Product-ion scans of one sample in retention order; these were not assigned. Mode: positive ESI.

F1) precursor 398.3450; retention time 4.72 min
187.0664/29; 203.9170/23; 209.0791/20; 218.8954/20; 223.0876/20; 230.9528/17; 240.8747/25; 250.1484/17; 262.8525/28; 264.0865/23; 280.8986/18; 290.9129/19; 293.9043/19; 303.1783/19; 312.8837/25; 313.2088/21; 327.8774/20; 328.3894/24; 329.8769/21; 337.8735/23; 338.8839/21; 340.3730/20; 341.2328/17; 344.8857/17; 351.8506/22; 358.8850/19; 371.8030/25; 398.3446/100

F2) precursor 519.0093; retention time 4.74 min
133.0855/27; 176.0672/31; 361.3361/36; 364.7109/30; 385.4767/40; 386.2195/36; 387.0687/30; 387.8522/32; 399.0316/29; 404.4966/28; 407.3797/29; 417.3294/30; 423.3519/32; 433.5019/29; 442.4859/28; 451.4933/100; 452.5015/47; 452.8402/29; 457.8011/30; 463.1858/29; 464.8363/28; 470.8413/27; 474.8357/28; 475.3085/31; 489.4970/42; 498.4852/27; 505.0295/35; 507.9901/34

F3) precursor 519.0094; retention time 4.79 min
95.0114/50; 188.1104/42; 210.1221/57; 240.9334/59; 286.1530/42; 375.8665/46; 381.8397/52; 395.6635/57; 398.4911/45; 400.3963/47; 404.8369/41; 411.8466/50; 417.8337/53; 420.8454/42; 424.3557/47; 424.4756/53; 430.8622/45; 438.9597/57; 439.8148/52; 449.3445/48; 451.4975/100; 452.0063/62; 455.7969/54; 466.2963/48; 469.8486/49; 507.5060/42; 517.2106/53; 517.3042/43

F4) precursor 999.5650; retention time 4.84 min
304.9620/22; 419.1813/23; 461.0723/20; 499.2942/30; 500.2730/27; 529.3531/39; 678.7227/32; 754.7219/32; 821.9400/48; 823.6755/38; 864.6287/19; 893.6010/21; 898.4861/27; 904.7847/23; 923.6494/20; 926.2278/56; 944.0059/100; 947.6096/30; 960.8889/27; 969.1796/44; 980.6258/16; 994.1776/45

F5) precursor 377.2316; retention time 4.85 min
139.0022/28; 139.0867/32; 174.1395/34; 178.9229/29; 203.9113/38; 218.8924/29; 230.9316/33; 240.1587/30; 258.8891/50; 269.9336/29; 270.9122/34; 273.8552/30; 274.9004/66; 276.8960/67; 279.8821/45; 288.8933/28; 292.9082/65; 294.9025/100; 312.9118/60; 313.1102/35; 313.8713/28; 316.3868/41; 318.8696/31; 319.8548/32; 322.8552/35; 327.9243/31; 340.8652/31; 363.3856/29

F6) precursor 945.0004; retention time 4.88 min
230.0796/93; 267.1289/78; 284.1501/60; 387.1979/86; 391.1949/98; 455.2744/79; 477.2413/78; 557.2795/36; 593.2426/47; 599.9362/43; 643.3124/53; 670.7924/79; 676.3812/48; 722.6748/69; 730.7007/48; 738.4411/65; 749.1608/100; 752.6239/78; 753.9402/65; 760.7152/55; 761.8848/40; 803.8225/81; 816.4034/64; 819.0441/41; 847.9845/59; 866.0338/31; 917.5083/91; 943.4666/60

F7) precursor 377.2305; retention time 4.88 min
202.0767/55; 221.9328/54; 261.9369/49; 274.8909/75; 276.8926/72; 283.8717/75; 289.9157/67; 290.8985/54; 292.9005/100; 293.8975/50; 294.9033/78; 297.9029/61; 300.8747/55; 301.8421/60; 304.9106/60; 310.8604/57; 310.9217/66; 312.9136/50; 314.9060/60; 317.8895/65; 328.8836/50; 330.9292/65; 331.2230/55; 331.9260/67; 338.8973/62; 340.8652/54; 342.8744/59; 356.8895/70

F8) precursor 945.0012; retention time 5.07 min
142.0859/100; 228.1275/82; 278.1169/56; 683.4907/43; 727.8576/77; 746.7496/57; 752.3073/74; 765.2064/75; 773.6472/46; 775.6746/38; 804.6070/30; 810.7267/56; 811.6281/67; 830.7045/72; 834.6613/72; 858.9441/64; 868.7241/56; 944.9930/57

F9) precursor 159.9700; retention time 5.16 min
97.9947/100; 101.9525/68; 106.0604/72; 118.9663/73; 122.9508/80; 126.9692/81; 129.0730/69; 130.9998/60; 138.9365/64; 140.9589/41; 145.0739/55; 146.0825/72; 156.9753/57

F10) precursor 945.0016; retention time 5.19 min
162.0475/31; 227.1786/72; 229.0905/63; 267.1289/32; 370.2045/18; 371.1011/48; 378.1967/10; 536.2092/68; 603.8227/25; 613.1552/18; 666.8190/52; 670.4109/48; 677.6653/52; 726.6983/61; 762.7750/63; 778.6594/46; 786.6658/39; 787.6542/66; 792.4706/59; 808.6144/27; 820.6795/46; 830.6758/52; 837.6423/66; 864.9623/49; 872.4294/17; 911.4418/25; 925.8039/65; 945.0049/100

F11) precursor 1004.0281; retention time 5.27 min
228.1365/18; 298.1469/21; 466.8423/21; 477.1500/33; 536.1723/26; 811.0215/32; 850.7395/16; 852.3947/45; 852.4877/4; 852.5574/15; 863.1078/22; 916.5801/21; 943.9900/100; 944.0804/24; 944.9822/20; 945.1361/13; 945.2034/10; 945.9842/32; 946.6051/13; 951.5161/17; 956.1321/34

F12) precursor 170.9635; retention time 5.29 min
88.9594/13; 97.9928/30; 100.9902/65; 115.9702/55; 116.9324/22; 122.0357/45; 133.9793/49; 134.9429/100; 140.9566/12; 142.9888/58; 152.9510/43; 155.9994/62; 158.9765/37; 170.9657/98

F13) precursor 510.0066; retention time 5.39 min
155.1727/33; 251.1599/30; 288.8899/37; 288.9170/30; 306.9044/30; 346.2991/35; 368.8769/33; 372.8744/32; 373.8897/34; 381.8630/47; 388.8923/100; 389.8891/39; 390.1563/47; 391.4626/41; 404.3365/43; 409.8700/35; 413.2857/38; 421.1803/35; 428.8404/30; 431.2754/32; 434.0158/46; 442.7413/34; 442.8418/68; 447.8650/32; 456.1539/48; 467.8146/39; 474.8227/35; 507.2727/30

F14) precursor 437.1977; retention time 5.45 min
115.0782/6; 120.0803/5; 123.1220/5; 136.0777/6; 230.0946/5; 252.9134/5; 290.8925/5; 291.8233/6; 303.1223/16; 314.9052/7; 322.1725/6; 327.8789/6; 328.6960/5; 332.8549/5; 338.9002/5; 343.8996/5; 349.8711/9; 353.8544/5; 355.3835/6; 356.4197/5; 379.3587/6; 383.8335/7; 384.8401/6; 392.1992/5; 401.8352/6; 421.8095/5; 424.0237/6; 437.1978/100

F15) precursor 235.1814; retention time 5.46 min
97.9922/88; 101.9525/44; 110.0719/41; 112.0497/81; 134.9425/41; 142.0764/46; 152.9520/56; 155.9223/46; 155.9497/51; 162.1033/40; 168.9679/54; 173.9321/60; 182.9302/47; 191.9359/59; 192.9120/45; 196.9114/53; 198.9194/100; 200.9259/49; 200.9523/46; 203.9255/56; 207.0609/44; 210.9191/46; 213.1389/56; 214.9529/54; 217.9247/43; 218.9364/56; 224.0428/41; 230.9286/47

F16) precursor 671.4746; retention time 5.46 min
97.0298/35; 129.1051/59; 158.9714/27; 186.1258/100; 195.0936/26; 197.1702/29; 215.1485/26; 257.1340/27; 309.1329/23; 311.1377/25; 315.1843/24; 347.2316/27; 388.8994/24; 461.2689/27; 464.2572/23; 466.2877/29; 472.3323/30; 483.9603/31; 534.8045/26; 563.9378/26; 566.4277/38; 568.4224/30; 569.4430/34; 585.7769/33; 602.8059/28; 614.7430/27; 654.5012/28; 671.4690/44

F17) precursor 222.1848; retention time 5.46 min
98.0007/21; 101.9551/31; 103.0547/28; 116.9322/60; 118.9446/20; 120.9521/24; 122.9491/37; 123.9449/28; 124.9462/20; 134.9408/99; 140.9655/54; 142.9555/26; 143.9208/19; 152.9569/30; 152.9938/25; 156.9828/24; 158.9728/52; 160.9246/22; 164.9818/33; 168.9291/22; 168.9705/21; 170.9683/22; 174.9888/20; 176.9820/100; 180.9491/19; 200.9467/32; 216.9710/30; 218.9189/24

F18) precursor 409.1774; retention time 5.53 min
232.9138/44; 243.1255/42; 249.1830/54; 256.8820/44; 265.0803/46; 310.9185/69; 311.8929/58; 314.8609/50; 316.8567/47; 320.8927/45; 328.9305/43; 329.8950/44; 331.1252/48; 331.8752/54; 333.2617/60; 334.8634/63; 338.0638/42; 343.8959/49; 344.8414/46; 347.8712/42; 352.8766/77; 353.1210/43; 365.3687/59; 368.8857/61; 370.8805/100; 375.6852/43; 386.8886/53; 409.1797/91

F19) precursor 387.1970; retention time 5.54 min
107.0856/26; 131.0454/24; 158.0268/25; 175.0176/100; 176.0219/23; 181.1553/28; 188.9165/24; 215.9608/26; 231.0889/36; 235.8999/29; 236.9710/31; 243.9392/28; 260.1266/23; 261.1098/23; 263.8860/27; 270.9253/29; 272.8878/26; 275.0710/26; 276.8571/24; 288.1462/26; 292.9055/32; 299.9089/29; 310.8744/23; 316.8542/25; 328.3821/23; 331.1284/81; 338.8839/23; 347.8823/26

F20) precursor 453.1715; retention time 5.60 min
119.0888/77; 136.0312/50; 150.9966/43; 161.0921/100; 182.0108/53; 187.0119/42; 190.0260/49; 198.0513/54; 201.1611/54; 206.0350/49; 210.0442/45; 218.0349/45; 227.0407/47; 267.9785/45; 283.0876/45; 297.8376/45; 298.9309/47; 308.9125/45; 319.0822/59; 320.0815/41; 324.8824/45; 328.0967/41; 333.0365/45; 340.9497/48; 350.8738/42; 375.0451/42; 396.8440/44; 453.1698/85

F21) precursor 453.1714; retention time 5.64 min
149.0707/20; 206.0312/29; 227.0467/28; 240.0507/28; 242.0375/20; 261.0069/30; 271.9155/25; 281.9201/23; 289.1335/20; 299.9055/20; 304.8612/21; 309.8716/21; 312.9904/20; 314.0018/28; 319.0189/24; 323.2308/20; 326.9088/21; 330.8536/21; 342.8781/20; 345.0188/26; 352.8803/21; 355.8789/24; 356.8444/23; 356.8707/25; 366.2328/25; 384.8752/24; 392.8244/20; 453.1649/100

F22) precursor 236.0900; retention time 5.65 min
84.9639/31; 98.9732/23; 107.0827/38; 108.0876/46; 110.9760/23; 123.0867/31; 125.9381/24; 128.9871/22; 132.0429/32; 134.9378/24; 135.0797/100; 136.0823/23; 138.9576/24; 147.9793/28; 156.9653/32; 159.0000/32; 164.9264/58; 165.0892/28; 171.9612/32; 178.0560/24; 181.0750/23; 182.9329/26; 184.9475/30; 191.0369/27; 200.1153/25; 200.9280/40; 201.9466/27; 232.9472/25

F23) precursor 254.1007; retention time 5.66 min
107.0856/40; 110.9779/85; 119.0881/74; 124.9929/43; 133.0442/39; 133.0648/40; 135.0813/100; 150.9941/45; 153.0578/50; 158.0068/41; 158.9303/61; 169.0519/51; 176.8948/41; 177.0086/41; 178.0545/41; 185.9059/50; 186.9031/49; 193.9167/41; 194.9157/45; 221.9239/39; 222.9212/44; 226.9357/73; 230.9256/79; 231.9398/48; 232.9503/43; 234.9447/62; 248.9380/49; 250.9328/49

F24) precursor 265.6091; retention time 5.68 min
98.9803/31; 102.0912/21; 107.0871/61; 123.0403/21; 135.0828/100; 140.9859/45; 142.0432/23; 147.0414/26; 151.0430/25; 155.0071/20; 156.0491/26; 156.9953/25; 160.0523/22; 163.0524/24; 169.0523/30; 175.0731/24; 186.9031/21; 199.0693/23; 202.9802/21; 208.9726/22; 221.9357/21; 222.1760/34; 222.9717/20; 228.9261/40; 230.9377/29; 236.9036/23; 246.9512/34; 251.0644/21

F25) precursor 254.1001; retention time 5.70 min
107.0877/42; 124.9885/36; 141.0204/39; 141.0416/44; 142.9983/43; 157.8868/42; 160.9575/37; 169.0572/48; 172.0683/38; 172.9754/37; 182.9787/37; 186.9194/41; 192.9673/62; 194.9413/43; 197.1114/47; 198.9177/41; 202.0824/52; 203.9227/41; 204.9225/42; 204.9402/38; 208.0702/46; 212.9191/82; 218.9425/42; 232.9290/48; 234.9438/100; 236.9525/37; 239.9274/50; 240.9087/41

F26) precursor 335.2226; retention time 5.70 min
116.0710/48; 140.9140/44; 151.9764/53; 201.0482/56; 209.9260/44; 213.0982/65; 216.9856/43; 224.9016/43; 225.8966/42; 240.8902/44; 250.9454/53; 251.9079/60; 258.8731/40; 258.9051/72; 270.9290/48; 273.8914/46; 274.8930/44; 276.9073/52; 280.9352/40; 290.9163/53; 292.9055/59; 292.9293/50; 294.9038/65; 299.8986/49; 300.9161/65; 310.9151/50; 312.9138/100; 331.3570/57

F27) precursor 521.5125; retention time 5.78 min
207.1010/57; 257.1660/54; 258.9691/59; 336.8427/57; 344.9781/42; 363.9207/52; 372.1293/51; 380.3944/43; 383.0424/48; 386.6772/51; 386.7908/42; 386.8612/47; 398.8487/46; 404.4846/51; 415.2666/46; 419.8091/47; 420.9516/54; 426.4615/57; 426.8356/51; 428.1071/53; 442.8167/46; 451.4987/100; 461.2133/43; 468.8181/62; 474.8000/60; 492.8005/47; 498.4874/58; 518.1827/50

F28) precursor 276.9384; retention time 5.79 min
107.0834/37; 132.0338/35; 134.9448/66; 135.0846/100; 142.0740/38; 146.0127/37; 148.0325/36; 149.0610/43; 152.9491/44; 152.9563/38; 158.9238/36; 159.9692/34; 172.9937/47; 178.0561/36; 180.9505/66; 181.0562/37; 185.0250/41; 190.0726/38; 194.9352/34; 202.9604/36; 203.0199/36; 213.9212/35; 214.9237/37; 221.0353/39; 224.9523/47; 230.9585/77; 231.9344/35; 237.9505/36

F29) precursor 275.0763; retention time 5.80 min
107.0841/100; 112.9933/38; 134.9448/53; 135.0817/29; 147.0366/65; 152.9544/30; 156.0441/51; 169.0542/53; 170.0198/28; 185.0169/27; 186.9231/37; 188.9192/29; 194.9116/44; 209.9519/29; 212.9211/28; 213.9229/57; 214.9221/53; 221.9209/29; 224.9404/33; 225.0300/38; 225.8936/28; 230.9539/38; 231.9368/39; 232.9314/51; 234.9493/82; 240.9489/33; 250.9076/30; 250.9391/32

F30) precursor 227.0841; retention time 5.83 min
101.9499/75; 107.0896/47; 108.0889/38; 110.9799/35; 113.9632/39; 118.9424/33; 119.0857/41; 123.0161/32; 131.9446/37; 132.0452/36; 142.9769/38; 143.9955/48; 154.9992/48; 165.9957/35; 167.9166/40; 171.0386/45; 171.1167/32; 184.9817/30; 186.9739/49; 191.9434/34; 198.1186/46; 199.9520/38; 200.9478/100; 202.9717/31; 204.0535/43; 209.9231/38; 209.9606/50; 209.9858/36

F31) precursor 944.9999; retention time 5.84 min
120.0825/44; 158.9639/29; 249.1610/32; 283.1211/23; 322.2767/100; 323.2873/42; 389.2409/31; 434.0780/14; 477.1108/22; 489.2240/33; 607.0596/24; 644.0225/34; 645.0197/20; 646.0259/19; 677.8726/48; 752.5474/14; 756.7791/17; 757.6937/19; 800.7615/24; 806.1263/13; 818.6796/22; 827.9191/24; 852.0984/22; 861.0919/19; 863.6400/17; 883.8176/33; 941.3465/18; 944.9944/30

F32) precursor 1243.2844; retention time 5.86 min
319.7836/3; 321.3051/3; 322.1154/6; 322.2736/100; 322.9232/4; 322.9804/9; 323.2778/33; 323.7498/7; 324.9757/7; 327.7946/3; 329.6565/9; 334.8986/5; 437.1995/14; 610.3396/7; 984.5560/8; 991.9574/12; 1039.3073/9; 1051.5786/9; 1065.9548/5; 1113.5439/15; 1114.7863/11; 1123.9550/17; 1131.1792/13; 1132.2303/4

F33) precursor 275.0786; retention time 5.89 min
134.9435/65; 135.9361/49; 156.0441/62; 158.9263/100; 158.9965/51; 160.9221/53; 162.9352/53; 176.9027/55; 178.0640/53; 185.9439/50; 192.9562/81; 194.9118/63; 194.9316/82; 198.9282/55; 211.9928/50; 212.9466/69; 216.9357/50; 221.9322/60; 223.9237/62; 223.9445/55; 226.9177/53; 231.9338/100; 232.9290/70; 234.9460/56; 238.0199/62; 248.9412/66; 261.9272/57; 273.1739/56

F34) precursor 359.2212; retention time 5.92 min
112.9553/37; 185.9384/45; 201.0878/39; 204.8987/39; 211.1157/45; 226.8907/35; 234.9108/37; 248.9035/46; 260.9205/43; 261.1098/36; 261.9176/40; 263.9216/35; 269.9205/39; 273.8552/43; 289.8920/42; 289.9157/38; 290.9027/88; 294.9048/44; 299.8999/100; 300.9092/43; 306.9079/36; 317.0703/49; 320.8962/37; 326.9160/36; 329.8842/57; 331.2193/39; 342.3881/39; 357.2656/37

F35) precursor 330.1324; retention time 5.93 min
99.9867/63; 129.1024/57; 136.9334/60; 142.0147/83; 147.0076/98; 154.9546/61; 174.9440/61; 188.0558/62; 205.0611/70; 207.0495/70; 230.9377/72; 230.9861/59; 241.0739/66; 249.0102/72; 250.9990/62; 260.9201/91; 263.9151/63; 266.9077/56; 269.9205/77; 273.8848/75; 277.1022/67; 281.9402/100; 293.2393/74; 293.9077/73; 299.9118/95; 312.9130/72; 312.9447/81; 321.8976/81

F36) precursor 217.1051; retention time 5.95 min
97.9869/46; 115.9231/45; 118.9272/47; 133.9018/42; 154.1011/52; 156.9628/50; 157.1100/56; 157.9493/57; 158.9765/60; 160.9246/37; 162.9787/48; 170.9657/38; 172.1257/50; 173.9294/55; 174.9914/37; 176.9371/34; 178.9521/57; 181.9813/34; 182.0736/43; 187.9739/38; 198.9177/40; 199.0637/35; 199.9966/84; 200.9477/100; 201.0398/35; 212.9240/48; 214.9208/39; 217.1012/37

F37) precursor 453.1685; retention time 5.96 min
118.9381/15; 124.9907/22; 125.1354/23; 223.9654/15; 232.9381/19; 241.9261/15; 270.8794/27; 292.9089/16; 295.1886/18; 304.1250/16; 314.3616/23; 314.8982/16; 317.1448/18; 323.8250/29; 332.8658/18; 341.2364/16; 348.8667/16; 352.8833/37; 359.1339/23; 370.8787/18; 370.9056/16; 388.8791/16; 393.8287/22; 397.2406/17; 405.1694/19; 406.8336/15; 430.8416/17; 451.2096/100

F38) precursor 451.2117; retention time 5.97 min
120.0825/22; 184.1165/19; 207.1096/18; 261.0609/18; 270.8893/22; 272.8943/18; 282.2778/20; 288.9271/17; 293.9009/21; 296.9041/17; 299.8951/21; 306.8940/23; 316.8329/17; 324.1940/18; 324.2334/21; 337.8991/16; 338.2174/25; 342.8375/23; 356.2281/22; 366.3585/23; 367.8494/21; 370.8826/17; 371.8798/17; 375.3727/16; 380.3866/18; 395.0817/18; 397.8358/19; 451.2092/100

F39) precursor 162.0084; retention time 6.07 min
88.9538/55; 104.0085/65; 106.9621/58; 115.9681/59; 116.9302/39; 119.9669/57; 120.0781/35; 122.0181/52; 124.9729/66; 132.0658/48; 133.0258/50; 133.9799/58; 134.1022/60; 134.9432/34; 135.1028/100; 135.9755/42; 142.9864/53; 145.0795/56; 146.0850/69; 146.1065/57; 154.9571/59; 156.9628/40

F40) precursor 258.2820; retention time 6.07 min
124.0380/12; 144.0020/13; 153.0184/12; 158.0093/11; 160.9044/11; 166.8969/11; 173.9273/14; 179.0001/14; 181.9866/14; 184.9384/14; 197.0303/11; 198.9182/21; 200.9272/39; 201.9268/11; 212.9211/11; 213.9241/12; 216.9453/11; 217.1410/14; 218.9374/38; 225.8996/17; 234.9442/12; 234.9662/14; 235.0875/12; 236.9515/29; 241.9477/12; 253.9621/12; 254.9518/14; 256.3010/100

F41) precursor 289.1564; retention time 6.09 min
97.9908/60; 104.1126/64; 105.0687/54; 118.9316/100; 134.0769/56; 135.0959/59; 136.9289/54; 152.9618/62; 154.9402/73; 154.9720/52; 162.9470/59; 180.9491/71; 184.0734/88; 195.0686/61; 198.9767/51; 200.9495/54; 206.8920/69; 206.9235/57; 210.9682/62; 217.9424/53; 221.9265/66; 226.0103/56; 236.0711/76; 239.9452/69; 248.9443/61; 250.9256/65; 258.1595/69; 285.9208/67

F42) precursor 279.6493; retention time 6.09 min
96.0852/23; 103.0567/25; 112.9912/38; 113.9983/23; 125.0005/33; 135.9222/22; 149.0197/22; 162.9390/24; 181.0214/44; 182.9491/25; 183.9114/23; 184.0750/100; 190.0287/27; 192.9586/28; 198.9682/22; 199.9126/29; 200.9297/22; 201.9523/30; 210.9682/23; 213.9416/22; 216.9592/24; 232.9381/25; 255.9068/24; 257.9261/29; 259.9694/31; 261.9530/22; 267.9199/27; 269.9205/26

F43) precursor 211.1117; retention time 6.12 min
88.9519/30; 98.0480/29; 106.9662/32; 109.0636/25; 112.0244/33; 115.9702/35; 117.9288/28; 124.9741/57; 126.0945/35; 128.9826/36; 129.9836/26; 133.9794/33; 134.9448/43; 136.9334/56; 137.1058/26; 140.9614/55; 150.9599/28; 158.9680/100; 159.9742/34; 168.9291/37; 170.9674/25; 174.9756/56; 176.9816/43; 178.1092/26; 178.9239/24; 186.9358/24; 194.9099/56; 196.9019/24

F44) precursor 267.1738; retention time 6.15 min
98.9857/100; 107.0527/35; 118.9196/42; 134.9428/88; 136.9404/34; 138.9365/54; 146.9328/42; 160.9448/42; 170.9085/69; 176.9080/36; 184.0760/52; 190.8994/50; 201.0765/37; 203.9113/53; 207.0609/50; 213.9270/59; 218.1187/14; 228.9278/52; 230.2365/12; 230.9437/45; 231.1585/23; 234.9624/42; 238.1612/51; 245.9171/67; 250.9423/58; 256.8884/43; 256.9649/42

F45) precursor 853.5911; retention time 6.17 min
168.0869/24; 184.0706/29; 560.3281/23; 577.2535/25; 637.3898/20; 640.2419/31; 650.7947/29; 659.3419/21; 666.7059/35; 675.7601/28; 682.8212/20; 686.3398/48; 690.4022/36; 699.2891/32; 702.6402/31; 705.6505/27; 709.9233/26; 727.1651/26; 730.2059/26; 740.7576/8; 744.3369/40; 747.7071/24; 771.6943/30; 783.6712/15; 804.9909/14; 806.5275/14; 850.6525/23; 853.5914/100

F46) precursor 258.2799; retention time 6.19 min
104.0349/26; 110.1053/22; 132.9271/24; 140.9235/19; 147.9212/24; 154.9100/22; 158.9263/20; 174.8993/25; 176.8974/23; 180.9598/30; 186.9058/22; 198.9196/20; 200.9284/65; 200.9636/30; 201.9271/22; 208.9582/37; 212.9241/39; 216.9329/37; 217.9277/35; 218.9393/43; 221.9239/27; 222.9360/30; 230.9316/40; 231.9429/20; 234.9446/21; 236.9452/100; 238.0629/20; 241.9446/26

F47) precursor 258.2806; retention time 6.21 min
116.9302/20; 134.0585/20; 142.9870/29; 154.9868/24; 168.9239/31; 179.0027/21; 181.9813/23; 194.9119/21; 195.9089/22; 196.9158/18; 198.9217/86; 200.1885/19; 200.9281/94; 203.9341/30; 209.9548/26; 212.9240/35; 213.9329/25; 216.9285/36; 218.9394/100; 219.9331/23; 230.9316/23; 234.9453/39; 236.9469/38; 238.9481/24; 245.1281/23; 250.9454/28; 252.9479/47; 254.9598/67

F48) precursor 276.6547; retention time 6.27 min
99.9867/93; 109.1051/50; 112.9933/92; 134.9431/100; 136.9380/49; 158.1670/49; 167.0486/70; 170.9595/54; 173.0539/55; 180.9507/74; 184.0727/100; 185.9113/53; 192.9552/85; 193.9749/83; 198.9402/59; 198.9708/50; 203.0766/72; 210.9658/81; 212.9435/57; 213.9183/51; 214.9212/55; 228.9812/80; 230.9402/56; 235.0784/54; 236.9504/65; 254.0711/58; 264.9378/54; 268.1545/54

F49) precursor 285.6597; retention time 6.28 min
112.9913/65; 123.9981/17; 125.0018/16; 134.0654/17; 139.0350/18; 154.9621/17; 158.0418/16; 176.9053/20; 180.9538/19; 184.0747/100; 185.0792/16; 191.9512/19; 192.9597/37; 210.9699/26; 212.9182/16; 216.9270/16; 226.9044/18; 228.9609/16; 228.9841/23; 233.9004/17; 234.9899/17; 236.9840/16; 240.0286/19; 242.9083/17; 258.0413/25; 260.9136/26; 269.3008/26; 272.0500/18

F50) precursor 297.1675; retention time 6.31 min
104.1091/30; 112.9898/70; 121.0221/36; 129.9881/32; 140.9211/37; 158.9238/32; 167.0152/62; 175.1099/31; 184.0780/36; 186.9264/60; 194.9102/32; 203.9511/35; 210.9364/35; 212.9211/32; 214.9168/100; 216.8830/35; 228.9880/34; 231.9641/29; 232.9280/49; 234.8974/31; 234.9289/34; 236.9158/34; 255.0016/32; 258.9115/36; 280.9286/34; 282.0304/30; 290.9808/36; 295.1886/32

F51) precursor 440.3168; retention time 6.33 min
124.9996/15; 155.0125/15; 173.0801/12; 218.0188/14; 221.9387/17; 239.0865/17; 266.2854/100; 267.2873/34; 284.2946/20; 285.2959/23; 299.8262/15; 306.8626/13; 310.8920/14; 321.8761/17; 323.8716/17; 330.8645/14; 334.8731/14; 339.9069/12; 341.2401/13; 344.8672/15; 356.8406/14; 360.8444/17; 361.1961/12; 364.2686/18; 375.3496/13; 424.1672/12; 428.8568/14; 438.2094/13

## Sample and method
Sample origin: Homo sapiens
Acquired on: maXis
Preparation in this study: Mucus samples analysed by UPLC-MS/MS on a maXis QTOF instrument.
Material: sinus mucus
Study: CF sinusitis samples
Keywords: cystic fibrosis, sinusitis, sputum
